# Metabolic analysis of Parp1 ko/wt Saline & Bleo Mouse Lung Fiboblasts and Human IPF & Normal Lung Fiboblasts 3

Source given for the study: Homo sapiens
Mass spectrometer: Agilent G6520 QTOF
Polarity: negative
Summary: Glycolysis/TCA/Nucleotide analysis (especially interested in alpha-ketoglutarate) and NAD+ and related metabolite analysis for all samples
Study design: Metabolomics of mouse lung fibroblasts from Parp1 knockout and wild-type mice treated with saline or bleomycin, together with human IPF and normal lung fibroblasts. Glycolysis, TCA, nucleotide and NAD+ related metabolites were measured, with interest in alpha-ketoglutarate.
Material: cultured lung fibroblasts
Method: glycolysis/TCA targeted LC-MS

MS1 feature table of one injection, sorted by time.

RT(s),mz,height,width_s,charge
787,280.978,4.6e2,10,-
788,199.170,7.3e2,51,-
789,1080.001,6.9e2,6,-
789,994.030,4.8e2,35,-
789,332.913,4.7e2,17,-
790,235.175,5.6e2,8,-
790,150.886,4.7e2,24,-
791,269.242,6.3e2,4,-
792,173.955,6.0e2,8,-
793,693.968,5.2e2,60,-
794,192.958,5.2e2,13,-
796,136.934,5.3e2,33,-
796,969.002,4.9e2,18,-
797,233.921,6.1e2,26,-
798,227.201,7.7e2,23,-
798,173.957,5.0e2,7,-
799,195.809,8.0e2,88,-
799,728.994,5.9e2,71,-
799,160.840,4.8e2,39,-
800,1005.963,7.0e2,19,-
800,325.016,6.8e2,12,-
800,709.936,6.2e2,15,-
801,281.247,1.0e3,44,-
801,234.926,4.6e2,8,-
802,176.043,1.1e3,40,-
802,192.955,6.4e2,14,-
803,171.100,7.2e2,26,-
803,1007.991,5.5e2,22,-
804,263.051,6.2e2,9,-
805,193.053,9.8e2,35,-
805,253.219,4.9e2,9,-
806,345.086,6.2e2,19,-
806,1080.003,5.8e2,14,-
807,227.197,7.9e2,12,-
807,909.055,6.8e2,39,-
808,983.992,9.2e2,8,-
808,939.998,4.9e2,25,-
809,269.247,5.4e2,20,-
810,312.906,7.1e2,34,-
811,118.968,5.3e2,39,-
811,201.028,5.2e2,53,-
812,223.019,7.1e2,44,-
812,287.909,4.8e2,12,-
813,248.043,8.7e2,35,-
813,274.050,8.3e2,36,-
816,209.933,7.1e2,24,-
816,116.070,5.2e2,11,-
817,330.915,7.4e2,8,-
817,194.905,6.7e2,20,-
817,709.940,4.9e2,25,-
819,121.031,1.1e3,58,-
819,171.100,6.2e2,55,-
819,208.068,5.3e2,15,-
820,181.005,5.1e2,8,-
820,470.255,4.7e2,28,-
821,227.200,6.1e2,16,-
822,193.053,7.1e2,18,-
822,194.903,5.9e2,13,-
822,176.046,5.8e2,8,-
823,171.137,9.6e2,66,-
823,984.012,9.1e2,8,-
823,235.180,7.1e2,42,-
824,299.000,6.2e2,16,-
824,201.025,4.8e2,9,-
825,312.905,6.7e2,14,-
826,142.022,8.6e2,7,-
826,269.248,5.7e2,10,-
826,287.910,4.9e2,16,-
826,208.072,4.9e2,34,-
827,982.306,7.1e2,9,-
827,136.934,6.4e2,25,-
828,1063.023,8.9e2,31,-
828,339.028,4.7e2,23,-
829,364.890,5.6e2,13,-
831,142.018,6.8e2,26,-
831,192.956,6.1e2,15,-
831,173.956,6.0e2,33,-
832,241.219,8.8e2,12,-
832,176.043,6.6e2,15,-
834,325.017,8.8e2,26,-
834,142.023,5.4e2,9,-
834,136.936,5.0e2,15,-
835,305.017,6.9e2,13,-
835,116.072,5.1e2,10,-
836,263.050,5.3e2,12,-
837,233.924,6.5e2,25,-
837,757.974,5.0e2,9,-
839,882.027,5.7e2,12,-
840,197.806,8.9e2,98,-
840,248.044,7.3e2,8,-
841,241.216,9.7e2,45,-
841,345.087,6.4e2,55,-
841,208.067,5.5e2,7,-
842,327.013,5.8e2,15,-
843,136.891,8.1e2,38,-
846,274.048,7.5e2,10,-
846,581.958,6.6e2,19,-
846,92.929,5.9e2,5,-
846,250.979,5.8e2,14,-
846,250.039,4.9e2,18,-
